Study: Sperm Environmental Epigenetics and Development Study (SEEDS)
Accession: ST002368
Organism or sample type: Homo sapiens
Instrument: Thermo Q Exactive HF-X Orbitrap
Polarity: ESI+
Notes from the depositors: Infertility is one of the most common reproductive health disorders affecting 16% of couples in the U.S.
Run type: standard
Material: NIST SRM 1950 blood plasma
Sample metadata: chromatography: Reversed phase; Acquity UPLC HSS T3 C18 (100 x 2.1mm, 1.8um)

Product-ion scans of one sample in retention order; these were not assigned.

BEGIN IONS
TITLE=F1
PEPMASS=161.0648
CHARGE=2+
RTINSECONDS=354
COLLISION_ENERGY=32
161.0645 235
159.0148 71
151.0269 52
146.9937 65
146.9698 89
139.0517 124
133.0173 229
132.9597 88
129.0306 52
118.9550 67
115.0081 86
114.9487 70
103.9392 92
102.9707 69
100.1126 66
96.9376 169
84.9598 999
56.9651 137
END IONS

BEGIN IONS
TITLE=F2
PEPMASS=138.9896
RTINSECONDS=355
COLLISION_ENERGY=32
110.4536 999
END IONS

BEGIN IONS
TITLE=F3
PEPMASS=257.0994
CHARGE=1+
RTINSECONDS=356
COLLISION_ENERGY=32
257.0990 934
243.0198 83
242.9292 999
234.9238 57
224.9202 222
216.9127 204
214.9334 85
200.9192 140
198.9030 97
196.9240 85
186.9384 45
182.9100 117
168.9309 61
162.8995 124
84.9598 264
END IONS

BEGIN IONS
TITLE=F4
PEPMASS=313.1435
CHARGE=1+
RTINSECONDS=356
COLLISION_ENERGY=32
299.0613 999
297.0453 43
283.0288 129
281.0514 218
265.0206 71
149.0236 137
91.0544 200
END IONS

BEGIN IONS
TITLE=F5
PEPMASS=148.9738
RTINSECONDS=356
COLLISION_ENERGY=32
125.0033 131
121.0287 363
121.0080 126
111.0239 151
106.9916 205
93.0133 131
84.9596 999
END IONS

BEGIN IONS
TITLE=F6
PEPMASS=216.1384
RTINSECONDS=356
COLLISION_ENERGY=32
216.1386 999
203.0161 150
202.9642 235
202.0052 26
201.1157 32
199.0179 24
189.0242 116
186.9680 102
185.9072 61
185.0073 43
175.9040 32
174.9333 76
160.9169 51
157.0247 31
102.9477 23
99.0807 151
90.9477 24
84.9594 30
80.9483 20
72.9372 56
71.9294 20
70.9578 24
END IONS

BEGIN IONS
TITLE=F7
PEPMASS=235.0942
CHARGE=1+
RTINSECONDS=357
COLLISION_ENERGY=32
235.0931 999
221.9803 83
220.9838 271
217.0829 110
207.0564 128
206.9723 58
204.9824 99
189.0454 68
179.1094 82
118.0316 81
90.0374 76
84.9601 102
64.0607 59
END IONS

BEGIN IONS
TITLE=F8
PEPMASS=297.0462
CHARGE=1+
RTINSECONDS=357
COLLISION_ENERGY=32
297.0452 744
285.0448 93
283.0309 999
281.1213 42
281.0511 819
266.9963 300
265.0197 327
248.9916 50
225.0426 124
91.0572 99
73.0469 215
END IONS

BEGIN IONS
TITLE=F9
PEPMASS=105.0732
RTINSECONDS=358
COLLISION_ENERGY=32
105.0700 122
102.9476 122
91.0574 185
90.9479 402
86.9535 71
73.0469 199
72.9372 999
56.9425 131
END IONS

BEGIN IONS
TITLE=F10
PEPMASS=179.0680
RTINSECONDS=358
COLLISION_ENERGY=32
179.0665 304
164.9839 44
164.9501 52
161.0121 615
160.9526 46
159.0140 50
151.0293 77
150.9685 140
146.9712 55
136.9538 110
133.0173 285
132.9800 227
132.9589 331
118.9430 201
116.9640 108
115.0070 112
104.9848 140
104.9636 203
102.9700 165
102.9480 61
90.9476 202
88.9681 47
86.9540 45
84.9598 999
74.9534 105
72.9371 208
56.9654 112
56.9427 55
END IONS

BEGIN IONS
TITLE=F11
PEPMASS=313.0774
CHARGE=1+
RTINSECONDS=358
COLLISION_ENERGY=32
299.0616 999
297.0511 52
283.0305 146
281.0501 191
267.0036 50
149.0232 86
91.0546 129
END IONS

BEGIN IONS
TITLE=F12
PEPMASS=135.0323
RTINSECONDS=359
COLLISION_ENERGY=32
107.0855 42
106.9635 60
104.9487 105
91.9400 72
87.0995 100
84.9598 999
58.9425 59
END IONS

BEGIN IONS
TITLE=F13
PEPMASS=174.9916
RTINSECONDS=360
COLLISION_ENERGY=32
161.0104 999
158.9900 45
146.9949 69
132.9787 101
128.9840 43
118.9635 73
98.9598 129
84.9597 87
82.9419 63
END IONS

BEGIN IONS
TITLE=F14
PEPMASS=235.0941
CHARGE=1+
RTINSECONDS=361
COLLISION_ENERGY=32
235.0940 999
220.9834 129
220.9028 44
217.0841 134
217.0384 116
207.0570 178
204.9874 41
202.9727 40
199.0295 58
190.9687 42
189.0436 267
189.0059 93
188.9695 59
179.1091 58
171.0329 143
143.0021 37
129.0212 48
116.9851 42
102.9698 41
84.9600 245
77.0374 34
56.9650 59
END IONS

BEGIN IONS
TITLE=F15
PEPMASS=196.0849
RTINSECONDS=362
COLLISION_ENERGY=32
167.9715 90
163.9765 165
149.9611 999
139.0693 522
138.0664 199
135.9459 50
131.9500 291
123.9448 63
119.9504 61
118.9427 84
117.9345 309
107.9502 47
105.9348 879
102.9470 43
90.9477 48
89.9400 208
73.9452 71
72.9372 133
71.9293 136
55.9347 73
END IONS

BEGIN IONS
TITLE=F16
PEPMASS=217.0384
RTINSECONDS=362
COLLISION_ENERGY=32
207.0532 137
204.9428 73
203.0157 748
202.9637 999
199.0238 136
189.0473 193
189.0152 380
188.9471 129
186.9686 523
185.0034 307
175.9033 154
174.9331 310
173.0057 85
171.0384 157
160.9165 300
154.9953 111
147.0330 71
144.9972 151
130.9796 62
129.0222 128
126.9843 76
124.8953 50
99.0806 602
84.9598 428
80.9482 50
72.9369 125
70.9575 107
56.9649 123
END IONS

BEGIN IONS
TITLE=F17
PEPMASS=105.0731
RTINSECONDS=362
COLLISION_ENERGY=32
105.0701 130
102.9481 108
91.0575 206
90.9479 352
88.9321 41
86.9533 83
73.0469 206
72.9372 999
56.9424 115
END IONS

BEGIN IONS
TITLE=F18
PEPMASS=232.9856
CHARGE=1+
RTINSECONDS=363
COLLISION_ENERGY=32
232.9858 999
219.0228 56
201.0462 96
173.0481 62
153.0289 682
125.9362 86
END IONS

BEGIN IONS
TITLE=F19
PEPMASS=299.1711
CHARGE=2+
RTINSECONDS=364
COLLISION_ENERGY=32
301.1385 43
301.0596 999
285.0267 183
283.0431 304
282.0510 56
281.0517 613
267.0093 65
265.0197 91
173.0095 46
73.0467 40
END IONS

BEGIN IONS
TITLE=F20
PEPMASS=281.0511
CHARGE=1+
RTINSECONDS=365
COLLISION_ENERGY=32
281.0473 973
266.9950 999
266.9270 330
265.0197 755
262.9895 519
248.9709 504
248.9052 243
238.9529 394
185.0093 198
180.8884 191
91.0573 215
73.0468 377
END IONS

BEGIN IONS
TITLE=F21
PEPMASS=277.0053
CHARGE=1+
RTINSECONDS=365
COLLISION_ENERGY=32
262.9892 999
244.9792 300
199.0279 310
181.0175 559
165.9931 54
163.0068 364
147.9827 50
56.9650 58
END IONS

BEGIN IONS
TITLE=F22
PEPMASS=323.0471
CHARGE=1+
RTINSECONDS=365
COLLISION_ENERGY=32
308.9144 41
281.0005 332
276.9994 210
276.8706 42
263.0535 54
262.9900 999
258.8643 88
244.9788 238
229.0666 83
218.8688 238
208.8837 120
206.8682 49
200.8628 41
199.0281 201
197.0413 74
190.8733 58
181.0179 369
165.9927 41
163.0073 303
72.9386 44
END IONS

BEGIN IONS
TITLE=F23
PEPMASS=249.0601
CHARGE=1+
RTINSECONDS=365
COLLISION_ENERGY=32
249.0634 65
235.0452 999
234.9584 206
232.9931 454
221.0326 51
220.0212 62
219.0154 40
218.9735 45
216.9871 47
208.8845 44
204.9917 113
202.9833 55
192.9129 57
186.9745 47
174.9021 71
159.0138 278
130.9818 48
116.9665 74
105.0696 231
84.9602 89
80.9453 106
END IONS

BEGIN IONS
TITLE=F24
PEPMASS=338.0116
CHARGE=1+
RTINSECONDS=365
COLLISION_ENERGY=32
291.9702 484
275.9720 424
273.9598 364
257.9631 303
239.2677 164
219.8644 194
212.0129 894
194.0033 999
140.8409 168
55.9345 287
END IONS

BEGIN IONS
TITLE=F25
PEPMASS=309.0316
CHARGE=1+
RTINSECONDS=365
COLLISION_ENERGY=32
281.0023 330
277.0019 108
262.9897 999
262.8918 101
244.9808 233
236.8799 73
229.0064 45
218.8690 138
214.9830 73
211.0017 76
208.8828 166
199.0274 149
197.0097 135
190.8740 68
182.9942 217
181.0171 363
163.0067 330
72.9370 75
END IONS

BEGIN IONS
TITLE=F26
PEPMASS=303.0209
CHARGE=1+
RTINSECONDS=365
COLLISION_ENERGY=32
288.9266 197
262.9889 999
244.9782 599
239.0587 206
199.0281 436
181.0178 907
163.0065 736
147.9832 132
133.0171 293
115.0070 137
END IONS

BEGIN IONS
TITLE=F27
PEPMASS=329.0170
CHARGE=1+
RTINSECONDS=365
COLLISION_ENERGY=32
297.3223 140
297.0526 153
257.8275 150
251.0035 241
249.0645 207
235.0436 999
232.9907 527
159.0144 291
136.0757 183
98.9840 584
END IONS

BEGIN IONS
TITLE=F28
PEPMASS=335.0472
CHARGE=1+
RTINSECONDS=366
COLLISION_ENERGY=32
321.0305 361
303.1405 573
303.0208 708
275.1894 159
262.9891 999
244.9809 798
239.0591 273
199.0272 345
196.9859 179
189.0744 257
181.0166 779
163.0065 578
133.0179 217
END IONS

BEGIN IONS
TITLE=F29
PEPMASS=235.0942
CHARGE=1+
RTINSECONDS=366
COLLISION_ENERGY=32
235.0928 999
227.8414 79
220.9836 228
220.9062 81
217.0830 252
189.0430 162
188.9722 84
179.1044 101
167.8722 76
153.0290 392
127.9313 98
84.9596 136
END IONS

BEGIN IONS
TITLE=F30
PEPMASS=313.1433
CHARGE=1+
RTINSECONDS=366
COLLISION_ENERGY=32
299.0615 999
297.0484 72
283.0303 151
281.0522 225
266.9972 41
265.0175 58
149.0235 142
91.0544 256
END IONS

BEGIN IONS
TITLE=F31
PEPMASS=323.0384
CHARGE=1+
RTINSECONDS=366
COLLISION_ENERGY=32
308.9145 325
281.0029 407
277.0003 264
276.8751 195
262.9883 999
258.8641 251
244.9809 253
236.8825 118
234.9062 127
218.8674 814
208.8846 371
199.0271 202
190.8737 157
181.0169 378
163.0078 359
102.9500 101
100.9791 117
END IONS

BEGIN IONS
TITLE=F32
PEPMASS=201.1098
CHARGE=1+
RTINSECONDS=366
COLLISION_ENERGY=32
201.1096 999
191.0591 197
187.0209 112
186.9628 44
173.0489 898
159.0137 404
155.0383 199
154.9651 100
144.9972 53
127.0068 38
115.0060 45
108.9593 77
106.9439 44
100.9909 127
99.0803 112
84.9597 273
56.9648 82
END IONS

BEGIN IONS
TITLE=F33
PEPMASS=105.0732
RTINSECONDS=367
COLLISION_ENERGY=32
105.0701 134
102.9475 127
91.0573 202
90.9478 408
86.9533 101
73.0468 216
72.9372 999
56.9425 132
END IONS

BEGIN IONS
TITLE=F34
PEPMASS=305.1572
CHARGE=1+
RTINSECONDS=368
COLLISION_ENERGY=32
305.1579 999
230.8682 46
220.8828 161
219.8726 65
218.8683 311
202.8755 85
67.9347 57
END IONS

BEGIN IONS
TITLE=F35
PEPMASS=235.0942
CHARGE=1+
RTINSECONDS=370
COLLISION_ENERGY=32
235.0911 999
220.9817 311
217.0831 137
207.0549 133
202.9746 179
131.9927 109
84.9595 240
END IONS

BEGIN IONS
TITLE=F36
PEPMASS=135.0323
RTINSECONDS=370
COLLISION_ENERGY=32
106.9638 62
104.9483 85
102.9696 49
91.9401 68
87.1001 112
84.9597 999
58.9427 52
END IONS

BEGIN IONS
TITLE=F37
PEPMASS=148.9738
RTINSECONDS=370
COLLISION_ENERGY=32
144.1075 114
121.0281 237
106.9916 231
93.0126 160
84.9597 999
END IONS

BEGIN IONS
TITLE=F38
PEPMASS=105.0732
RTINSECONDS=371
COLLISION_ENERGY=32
105.0700 117
102.9479 92
91.0577 209
90.9479 411
86.9528 86
73.0469 195
72.9372 999
56.9424 110
END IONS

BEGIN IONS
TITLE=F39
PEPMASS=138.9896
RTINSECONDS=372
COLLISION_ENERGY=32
93.0712 999
62.3148 880
END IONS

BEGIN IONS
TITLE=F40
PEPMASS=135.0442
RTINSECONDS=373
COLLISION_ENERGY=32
135.0442 258
104.9478 91
91.9406 43
87.1002 90
84.9598 999
58.9428 58
END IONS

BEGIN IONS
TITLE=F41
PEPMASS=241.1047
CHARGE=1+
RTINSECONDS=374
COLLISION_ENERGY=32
241.1067 404
229.9186 109
229.0015 421
227.9388 336
227.0186 348
226.9234 91
223.0292 46
219.9341 81
214.9254 43
213.9191 56
211.0294 95
210.9892 93
209.9286 47
209.0809 81
209.0102 45
203.9373 64
201.9220 296
196.9216 90
185.9268 54
183.9125 999
165.9025 83
164.9021 52
160.8999 73
132.9054 64
84.9591 58
55.9348 66
END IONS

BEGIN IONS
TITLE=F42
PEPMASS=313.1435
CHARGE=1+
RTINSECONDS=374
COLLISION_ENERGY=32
300.0637 44
299.0618 999
297.0506 49
283.0280 137
281.0503 229
265.0196 74
149.0233 101
91.0544 214
END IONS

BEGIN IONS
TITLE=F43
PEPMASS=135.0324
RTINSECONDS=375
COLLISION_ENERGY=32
106.9638 45
104.9482 104
91.9404 58
87.1002 106
84.9598 999
58.9428 49
END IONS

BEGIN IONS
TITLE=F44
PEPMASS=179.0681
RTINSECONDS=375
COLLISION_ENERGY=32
179.0657 325
164.9835 65
164.9482 57
161.0122 662
159.0127 62
151.0276 87
150.9928 59
150.9691 121
146.9728 66
136.9527 95
133.0165 279
132.9792 237
132.9583 392
122.9740 57
118.9612 54
118.9430 244
116.9632 144
115.0068 94
104.9838 173
104.9629 207
102.9701 153
90.9478 228
86.9540 56
84.9597 999
74.9529 97
72.9372 215
56.9650 83
56.9424 83
END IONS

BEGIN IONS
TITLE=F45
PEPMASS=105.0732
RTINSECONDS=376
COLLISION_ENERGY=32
105.0701 127
102.9475 108
91.0576 212
90.9479 363
86.9531 89
73.0469 192
72.9372 999
56.9425 105
END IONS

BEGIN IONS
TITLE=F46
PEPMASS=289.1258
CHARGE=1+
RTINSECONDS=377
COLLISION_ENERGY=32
289.1255 999
243.1293 15
242.9273 15
90.9768 35
END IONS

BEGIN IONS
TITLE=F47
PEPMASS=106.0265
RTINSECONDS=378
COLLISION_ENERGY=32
92.9478 295
88.9528 480
88.0758 733
79.0547 272
75.9453 287
73.9377 299
72.9376 276
70.0654 365
58.9427 281
57.9353 369
56.9652 271
55.9350 999
END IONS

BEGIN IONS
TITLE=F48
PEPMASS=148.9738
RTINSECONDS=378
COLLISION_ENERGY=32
121.0282 219
111.0242 129
106.9919 168
84.9598 999
END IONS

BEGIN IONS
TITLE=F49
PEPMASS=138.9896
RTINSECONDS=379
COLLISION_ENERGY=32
121.9529 950
104.9707 810
93.0704 999
END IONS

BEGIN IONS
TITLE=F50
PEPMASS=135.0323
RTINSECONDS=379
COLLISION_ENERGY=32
106.9642 70
104.9482 79
91.9404 54
87.1004 90
84.9598 999
58.9429 53
END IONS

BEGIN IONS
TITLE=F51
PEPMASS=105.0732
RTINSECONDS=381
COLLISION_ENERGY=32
105.0702 151
102.9475 100
91.0574 240
90.9479 416
88.9322 40
86.9536 101
73.0470 239
72.9372 999
56.9425 112
55.9350 41
END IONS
